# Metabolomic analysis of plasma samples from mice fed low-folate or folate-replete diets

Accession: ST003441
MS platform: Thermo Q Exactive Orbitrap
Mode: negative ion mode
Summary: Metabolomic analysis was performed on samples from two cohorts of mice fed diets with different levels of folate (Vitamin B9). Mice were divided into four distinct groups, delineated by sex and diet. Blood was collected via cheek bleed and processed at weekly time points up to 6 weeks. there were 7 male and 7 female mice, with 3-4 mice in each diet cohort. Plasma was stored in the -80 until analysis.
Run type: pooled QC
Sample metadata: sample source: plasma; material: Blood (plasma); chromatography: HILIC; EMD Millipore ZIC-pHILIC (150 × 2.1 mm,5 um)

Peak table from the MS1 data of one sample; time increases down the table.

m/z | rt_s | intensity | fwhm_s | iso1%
94.983 | 558 | 6.1e4 | 7 | -
97.041 | 558 | 5.9e4 | 10 | -
213.077 | 558 | 5.2e4 | 51 | -
627.224 | 558 | 5.1e4 | 6 | -
365.137 | 558 | 3.6e4 | 8 | -
125.900 | 559 | 4.4e5 | 55 | -
382.049 | 559 | 4.1e5 | 13 | 13
202.073 | 559 | 2.5e5 | 9 | -
221.801 | 559 | 2.5e5 | 66 | -
142.999 | 559 | 2.4e5 | 12 | -
125.036 | 559 | 2.1e5 | 13 | -
188.104 | 559 | 2.0e5 | 12 | -
173.010 | 559 | 1.8e5 | 14 | -
438.985 | 559 | 1.1e5 | 13 | -
281.028 | 559 | 1.1e5 | 8 | -
514.103 | 559 | 1.0e5 | 7 | -
231.099 | 559 | 6.9e4 | 25 | -
227.104 | 559 | 6.7e4 | 14 | -
364.038 | 559 | 4.0e4 | 14 | -
319.028 | 561 | 3.7e5 | 9 | 10
286.061 | 561 | 3.5e5 | 9 | -
432.130 | 561 | 3.5e5 | 8 | -
460.110 | 561 | 2.4e5 | 9 | -
145.098 | 561 | 1.5e5 | 12 | -
458.126 | 561 | 1.4e5 | 8 | -
492.121 | 561 | 1.3e5 | 14 | -
308.033 | 561 | 1.2e5 | 8 | -
140.072 | 561 | 1.2e5 | 76 | -
379.083 | 561 | 9.3e4 | 19 | -
529.159 | 561 | 7.2e4 | 14 | -
319.079 | 561 | 6.8e4 | 10 | -
101.072 | 561 | 6.7e4 | 9 | -
95.976 | 561 | 6.4e4 | 6 | -
111.020 | 561 | 5.7e4 | 23 | -
436.114 | 561 | 5.5e4 | 7 | -
217.072 | 561 | 5.5e4 | 14 | -
457.130 | 561 | 5.3e4 | 7 | -
168.016 | 561 | 5.2e4 | 10 | -
158.127 | 561 | 4.4e4 | 53 | -
125.061 | 561 | 3.5e4 | 33 | -
487.179 | 562 | 3.6e5 | 10 | 28
335.096 | 562 | 3.2e5 | 27 | 17
127.898 | 562 | 2.1e5 | 61 | -
123.970 | 562 | 2.1e5 | 8 | -
138.020 | 562 | 1.7e5 | 72 | -
607.108 | 562 | 1.2e5 | 8 | -
124.001 | 562 | 1.1e5 | 16 | -
438.116 | 562 | 8.5e4 | 7 | -
482.092 | 562 | 7.0e4 | 20 | -
242.052 | 562 | 5.3e4 | 30 | -
454.093 | 562 | 5.0e4 | 6 | -
113.061 | 562 | 4.9e4 | 73 | -
201.020 | 562 | 4.2e4 | 6 | -
155.083 | 562 | 4.0e4 | 40 | -
124.002 | 563 | 3.9e5 | 6 | -
439.056 | 563 | 2.4e5 | 8 | -
417.061 | 563 | 1.3e5 | 7 | -
299.098 | 563 | 5.7e4 | 12 | -
307.068 | 563 | 4.9e4 | 8 | -
455.030 | 563 | 4.8e4 | 6 | -
398.004 | 563 | 4.3e4 | 14 | -
377.003 | 563 | 4.0e4 | 13 | -
123.009 | 563 | 3.9e4 | 12 | -
894.591 | 563 | 3.8e4 | 42 | -
174.017 | 564 | 3.1e5 | 21 | 12
80.965 | 564 | 3.1e5 | 93 | -
286.978 | 564 | 2.1e5 | 19 | -
233.155 | 564 | 1.2e5 | 9 | -
434.125 | 564 | 1.0e5 | 9 | -
270.077 | 564 | 8.9e4 | 10 | -
485.026 | 564 | 7.6e4 | 9 | -
116.935 | 564 | 6.6e4 | 111 | -
586.053 | 564 | 6.6e4 | 6 | -
314.041 | 564 | 6.1e4 | 10 | -
182.965 | 564 | 5.1e4 | 16 | -
419.997 | 564 | 4.8e4 | 13 | -
170.083 | 564 | 3.9e4 | 80 | -
87.045 | 565 | 2.7e5 | 21 | -
486.023 | 565 | 2.2e5 | 15 | 25
396.007 | 565 | 1.7e5 | 13 | -
300.040 | 565 | 9.7e4 | 20 | -
259.013 | 565 | 9.3e4 | 27 | -
316.035 | 565 | 6.9e4 | 13 | -
558.991 | 565 | 4.2e4 | 13 | -
521.034 | 566 | 3.9e5 | 12 | -
749.087 | 566 | 1.6e5 | 9 | -
585.127 | 566 | 6.3e4 | 9 | -
654.176 | 566 | 5.3e4 | 8 | -
236.078 | 566 | 4.0e4 | 28 | -
187.098 | 566 | 3.7e4 | 62 | -
377.087 | 568 | 3.0e5 | 20 | 15
125.005 | 568 | 2.4e5 | 16 | -
624.070 | 568 | 1.9e5 | 9 | -
646.052 | 568 | 1.3e5 | 10 | -
896.082 | 568 | 1.1e5 | 8 | -
793.050 | 568 | 9.7e4 | 13 | -
874.101 | 568 | 9.3e4 | 9 | -
396.020 | 568 | 8.7e4 | 13 | -
408.046 | 568 | 8.7e4 | 15 | -
259.058 | 568 | 7.7e4 | 8 | -
591.140 | 568 | 6.2e4 | 12 | -
773.064 | 568 | 6.2e4 | 7 | -
203.057 | 568 | 5.7e4 | 59 | -
113.036 | 569 | 2.9e5 | 14 | -
124.044 | 569 | 2.1e5 | 16 | -
218.067 | 569 | 1.3e5 | 12 | -
311.110 | 569 | 1.1e5 | 14 | -
461.157 | 569 | 9.6e4 | 13 | -
257.078 | 569 | 9.3e4 | 13 | -
751.083 | 569 | 7.7e4 | 5 | -
918.063 | 569 | 6.6e4 | 9 | -
374.038 | 569 | 6.6e4 | 7 | -
336.142 | 569 | 6.4e4 | 13 | -
411.984 | 569 | 6.2e4 | 12 | -
169.088 | 569 | 6.0e4 | 44 | -
626.065 | 569 | 5.0e4 | 6 | -
404.106 | 569 | 4.9e4 | 14 | -
183.103 | 569 | 4.8e4 | 51 | -
940.046 | 569 | 4.4e4 | 6 | -
212.835 | 570 | 2.3e5 | 88 | -
543.018 | 570 | 1.6e5 | 15 | -
771.069 | 570 | 1.5e5 | 10 | -
114.936 | 570 | 1.3e5 | 168 | -
564.999 | 570 | 8.5e4 | 16 | -
473.163 | 570 | 7.8e4 | 11 | -
122.003 | 570 | 6.9e4 | 5 | -
668.033 | 570 | 6.8e4 | 12 | -
124.023 | 570 | 5.2e4 | 15 | -
123.993 | 570 | 4.7e4 | 9 | -
199.098 | 570 | 4.2e4 | 76 | -
488.106 | 570 | 4.1e4 | 12 | -
361.093 | 570 | 3.9e4 | 13 | -
418.002 | 571 | 2.6e5 | 16 | -
173.046 | 571 | 1.8e5 | 40 | -
479.924 | 571 | 1.1e5 | 13 | -
216.831 | 571 | 1.0e5 | 88 | -
243.019 | 571 | 8.2e4 | 11 | -
523.030 | 571 | 6.7e4 | 13 | -
298.973 | 571 | 6.4e4 | 21 | -
648.078 | 571 | 5.1e4 | 9 | -
95.025 | 571 | 4.8e4 | 25 | -
363.092 | 571 | 4.5e4 | 15 | -
409.100 | 571 | 4.4e4 | 36 | -
537.007 | 571 | 4.4e4 | 10 | -
305.012 | 571 | 4.2e4 | 19 | -
223.799 | 572 | 3.2e5 | 87 | -
115.004 | 572 | 1.6e5 | 16 | -
164.000 | 572 | 1.5e5 | 18 | -
401.947 | 572 | 1.1e5 | 15 | 32
391.104 | 572 | 9.9e4 | 11 | -
165.092 | 572 | 8.3e4 | 48 | -
293.082 | 572 | 6.9e4 | 12 | -
277.145 | 572 | 4.5e4 | 71 | -
815.030 | 572 | 4.4e4 | 12 | -
400.951 | 572 | 4.0e4 | 8 | -
425.040 | 572 | 3.8e4 | 11 | -
273.008 | 573 | 2.4e5 | 15 | -
214.833 | 573 | 2.4e5 | 93 | -
225.796 | 573 | 1.9e5 | 79 | -
266.089 | 573 | 1.8e5 | 13 | -
278.043 | 573 | 1.6e5 | 14 | -
170.834 | 573 | 9.7e4 | 12 | -
218.011 | 573 | 7.7e4 | 12 | -
419.958 | 573 | 6.8e4 | 15 | -
299.970 | 573 | 6.5e4 | 21 | -
842.562 | 573 | 5.7e4 | 55 | -
310.997 | 573 | 5.3e4 | 11 | -
433.975 | 573 | 3.7e4 | 14 | -
94.984 | 573 | 3.7e4 | 14 | -
270.096 | 573 | 3.6e4 | 7 | -
202.120 | 575 | 1.1e5 | 16 | -
206.011 | 575 | 7.8e4 | 13 | -
215.093 | 575 | 4.2e4 | 7 | -
145.051 | 576 | 2.1e5 | 14 | -
123.972 | 576 | 5.6e4 | 7 | -
227.794 | 576 | 5.5e4 | 53 | -
357.940 | 576 | 5.3e4 | 16 | -
633.179 | 576 | 4.6e4 | 48 | -
216.088 | 576 | 3.9e4 | 18 | -
289.003 | 576 | 3.8e4 | 9 | -
220.808 | 576 | 3.7e4 | 12 | -
238.109 | 577 | 1.1e5 | 75 | -
453.928 | 577 | 1.0e5 | 18 | -
116.929 | 577 | 8.0e4 | 44 | -
168.837 | 577 | 5.4e4 | 13 | -
293.100 | 577 | 4.9e4 | 11 | -
269.965 | 577 | 4.5e4 | 9 | -
265.020 | 578 | 1.0e5 | 11 | -
313.052 | 578 | 6.7e4 | 15 | -
301.059 | 578 | 4.3e4 | 13 | -
218.811 | 578 | 4.3e4 | 9 | -
172.831 | 578 | 4.2e4 | 15 | -
298.990 | 578 | 4.1e4 | 14 | -
222.044 | 579 | 1.4e5 | 12 | -
144.067 | 579 | 9.1e4 | 15 | -
294.180 | 579 | 6.1e4 | 32 | -
225.100 | 581 | 2.3e5 | 8 | 10
207.037 | 581 | 5.9e4 | 13 | -
342.998 | 581 | 4.5e4 | 8 | -
313.114 | 581 | 4.4e4 | 11 | -
122.968 | 581 | 4.2e4 | 18 | -
221.155 | 581 | 4.0e4 | 87 | -
99.045 | 582 | 9.2e4 | 25 | -
275.024 | 582 | 8.0e4 | 17 | -
170.046 | 582 | 8.0e4 | 14 | -
194.940 | 582 | 6.4e4 | 11 | -
597.602 | 582 | 4.9e4 | 22 | 110
324.094 | 583 | 2.9e5 | 12 | 15
286.913 | 583 | 1.4e5 | 20 | -
193.036 | 583 | 9.1e4 | 22 | -
161.057 | 583 | 7.4e4 | 13 | -
206.047 | 583 | 4.3e4 | 15 | -
299.026 | 583 | 4.2e4 | 32 | -
162.961 | 583 | 4.1e4 | 14 | -
321.131 | 583 | 4.0e4 | 11 | -
298.914 | 583 | 3.7e4 | 12 | -
209.935 | 583 | 3.6e4 | 21 | -
897.412 | 584 | 2.5e5 | 19 | 58
251.032 | 584 | 2.0e5 | 11 | -
204.052 | 584 | 1.4e5 | 9 | -
210.932 | 584 | 1.3e5 | 20 | -
239.141 | 584 | 1.2e5 | 183 | -
292.892 | 584 | 1.1e5 | 15 | -
243.063 | 584 | 1.1e5 | 9 | -
86.025 | 584 | 1.0e5 | 12 | -
261.073 | 584 | 1.0e5 | 9 | -
239.066 | 584 | 9.5e4 | 11 | -
329.125 | 584 | 9.3e4 | 59 | -
199.073 | 584 | 9.2e4 | 9 | -
234.922 | 584 | 7.3e4 | 18 | -
238.128 | 584 | 5.3e4 | 38 | -
297.083 | 584 | 4.3e4 | 13 | -
144.016 | 584 | 4.1e4 | 12 | -
232.047 | 584 | 4.0e4 | 13 | -
319.028 | 585 | 1.2e5 | 18 | -
329.031 | 585 | 1.1e5 | 8 | -
288.909 | 585 | 6.4e4 | 17 | -
255.040 | 585 | 5.8e4 | 8 | -
211.098 | 585 | 4.0e4 | 79 | -
258.071 | 585 | 3.6e4 | 6 | -
231.060 | 586 | 4.3e5 | 8 | -
272.087 | 586 | 1.6e5 | 9 | -
288.106 | 586 | 1.4e5 | 8 | -
446.153 | 586 | 9.6e4 | 9 | -
281.087 | 586 | 4.6e4 | 7 | -
148.062 | 586 | 4.6e4 | 9 | -
871.595 | 586 | 3.9e4 | 66 | -
433.058 | 586 | 3.9e4 | 9 | -
280.904 | 586 | 3.7e4 | 12 | -
284.991 | 586 | 3.7e4 | 9 | -
896.910 | 588 | 3.1e5 | 18 | -
208.935 | 588 | 3.0e5 | 20 | -
355.979 | 588 | 2.2e5 | 8 | -
235.067 | 588 | 1.6e5 | 8 | -
233.925 | 588 | 1.3e5 | 15 | -
337.968 | 588 | 1.0e5 | 8 | -
175.062 | 588 | 1.0e5 | 42 | -
279.000 | 588 | 1.0e5 | 9 | 24
144.028 | 588 | 9.5e4 | 9 | -
77.029 | 588 | 8.6e4 | 12 | -
279.998 | 588 | 8.2e4 | 8 | -
308.043 | 588 | 7.9e4 | 9 | -
182.013 | 588 | 7.5e4 | 8 | -
145.992 | 588 | 6.2e4 | 9 | -
315.124 | 588 | 5.7e4 | 7 | -
253.042 | 588 | 5.0e4 | 6 | -
208.010 | 588 | 4.5e4 | 9 | -
116.960 | 588 | 4.2e4 | 21 | -
292.085 | 588 | 3.9e4 | 7 | -
598.270 | 588 | 3.8e4 | 14 | -
74.025 | 589 | 4.2e5 | 11 | -
282.008 | 589 | 2.2e5 | 8 | -
265.083 | 589 | 2.0e5 | 11 | -
194.906 | 589 | 1.6e5 | 66 | -
238.040 | 589 | 7.0e4 | 8 | -
72.009 | 589 | 5.8e4 | 9 | -
236.031 | 589 | 5.7e4 | 12 | -
359.986 | 589 | 4.3e4 | 7 | -
388.015 | 589 | 3.9e4 | 8 | -
211.025 | 589 | 3.8e4 | 6 | -
538.003 | 589 | 3.6e4 | 8 | -
340.068 | 590 | 1.1e5 | 14 | 29
337.079 | 590 | 8.5e4 | 16 | -
205.072 | 590 | 7.4e4 | 25 | -
200.057 | 590 | 5.7e4 | 18 | -
302.056 | 590 | 4.5e4 | 9 | -
323.063 | 590 | 3.9e4 | 32 | -
93.019 | 590 | 3.8e4 | 45 | -
364.039 | 590 | 3.8e4 | 7 | -
279.085 | 590 | 3.6e4 | 7 | -
310.130 | 590 | 3.5e4 | 31 | -
382.101 | 591 | 2.9e5 | 9 | 17
266.067 | 591 | 1.4e5 | 9 | -
301.114 | 591 | 1.3e5 | 7 | -
189.041 | 591 | 8.7e4 | 14 | -
293.043 | 591 | 7.0e4 | 12 | -
201.077 | 591 | 5.6e4 | 47 | -
299.057 | 591 | 5.3e4 | 11 | -
219.993 | 591 | 5.2e4 | 15 | -
273.071 | 591 | 5.1e4 | 7 | -
260.078 | 591 | 5.0e4 | 12 | -
229.072 | 591 | 4.7e4 | 50 | -
354.153 | 591 | 3.7e4 | 13 | -
146.052 | 592 | 9.4e4 | 9 | -
488.163 | 592 | 8.2e4 | 11 | -
411.127 | 592 | 4.2e4 | 6 | -
195.906 | 592 | 3.8e4 | 60 | -
118.041 | 592 | 3.5e4 | 41 | -
102.056 | 593 | 3.3e5 | 9 | -
397.989 | 593 | 1.4e5 | 12 | 26
315.082 | 593 | 1.1e5 | 9 | -
404.003 | 593 | 1.0e5 | 12 | -
320.012 | 593 | 8.1e4 | 14 | -
208.021 | 593 | 7.1e4 | 7 | -
326.026 | 593 | 6.6e4 | 12 | -
343.078 | 593 | 6.1e4 | 8 | -
327.109 | 593 | 5.0e4 | 9 | -
483.138 | 593 | 4.7e4 | 6 | -
365.059 | 593 | 4.2e4 | 6 | -
214.035 | 593 | 4.1e4 | 15 | -
343.124 | 595 | 4.2e5 | 9 | -
151.057 | 595 | 4.1e5 | 11 | -
168.028 | 595 | 3.2e5 | 13 | -
321.086 | 595 | 1.7e5 | 13 | -
107.067 | 595 | 1.6e5 | 12 | -
129.033 | 595 | 1.3e5 | 9 | -
133.046 | 595 | 7.0e4 | 7 | -
205.160 | 595 | 5.6e4 | 66 | -
343.112 | 595 | 5.3e4 | 8 | -
562.185 | 595 | 4.9e4 | 7 | -
494.177 | 595 | 4.6e4 | 11 | -
359.099 | 595 | 4.1e4 | 7 | -
131.043 | 595 | 4.0e4 | 8 | -
184.002 | 595 | 3.8e4 | 9 | -
327.156 | 595 | 3.8e4 | 7 | -
114.902 | 595 | 3.8e4 | 87 | -
349.138 | 596 | 3.1e5 | 9 | -
365.106 | 596 | 1.9e5 | 9 | -
371.120 | 596 | 1.6e5 | 9 | -
321.096 | 596 | 1.4e5 | 9 | -
299.104 | 596 | 1.2e5 | 12 | -
426.032 | 596 | 1.2e5 | 13 | -
408.021 | 596 | 7.3e4 | 13 | -
321.142 | 596 | 6.3e4 | 7 | -
151.063 | 596 | 5.2e4 | 12 | -
381.081 | 596 | 5.1e4 | 9 | -
207.051 | 596 | 4.9e4 | 15 | -
348.055 | 597 | 3.5e5 | 13 | 11
516.205 | 597 | 1.1e5 | 12 | -
568.246 | 597 | 1.0e5 | 8 | -
191.057 | 597 | 1.0e5 | 41 | -
175.086 | 597 | 1.0e5 | 11 | -
146.041 | 597 | 9.8e4 | 9 | -
269.076 | 597 | 8.3e4 | 7 | -
356.040 | 597 | 6.9e4 | 9 | -
309.081 | 597 | 6.6e4 | 37 | -
252.019 | 597 | 3.6e4 | 13 | -
385.177 | 598 | 1.7e5 | 12 | 26
132.080 | 598 | 8.0e4 | 11 | -
268.050 | 598 | 5.5e4 | 12 | -
387.141 | 598 | 5.4e4 | 6 | -
230.046 | 598 | 4.8e4 | 11 | -
582.256 | 598 | 4.2e4 | 6 | -
257.126 | 598 | 4.2e4 | 8 | -
344.128 | 598 | 3.8e4 | 8 | -
252.037 | 598 | 3.6e4 | 13 | -
283.105 | 599 | 2.7e5 | 12 | 19
177.041 | 599 | 1.9e5 | 18 | -
236.063 | 599 | 1.8e5 | 14 | -
393.149 | 599 | 1.2e5 | 11 | -
157.062 | 599 | 1.1e5 | 11 | -
185.057 | 599 | 1.0e5 | 11 | -
212.045 | 599 | 9.7e4 | 14 | -
155.035 | 599 | 8.0e4 | 14 | -
242.997 | 599 | 7.4e4 | 24 | -
363.133 | 599 | 4.8e4 | 15 | -
111.045 | 599 | 4.6e4 | 48 | -
178.060 | 599 | 4.5e4 | 12 | -
371.155 | 599 | 4.3e4 | 8 | -
533.977 | 599 | 3.8e4 | 8 | -
175.038 | 599 | 3.6e4 | 8 | -
306.077 | 600 | 2.5e5 | 39 | 17
116.072 | 600 | 2.0e5 | 56 | -
302.035 | 600 | 6.1e4 | 13 | -
379.122 | 600 | 5.1e4 | 6 | -
254.061 | 600 | 5.1e4 | 8 | -
214.069 | 600 | 4.3e4 | 12 | -
203.068 | 600 | 4.1e4 | 8 | -
300.050 | 602 | 2.9e5 | 12 | 12
267.073 | 602 | 8.6e4 | 14 | -
187.025 | 602 | 7.4e4 | 14 | -
357.140 | 602 | 6.6e4 | 7 | -
305.088 | 602 | 4.2e4 | 8 | -
334.119 | 603 | 1.1e5 | 8 | -
329.109 | 603 | 5.0e4 | 6 | -
356.101 | 603 | 4.6e4 | 6 | -
182.059 | 603 | 3.8e4 | 15 | -
142.051 | 604 | 1.9e5 | 15 | -
182.044 | 604 | 1.6e5 | 9 | -
186.041 | 604 | 5.8e4 | 16 | -
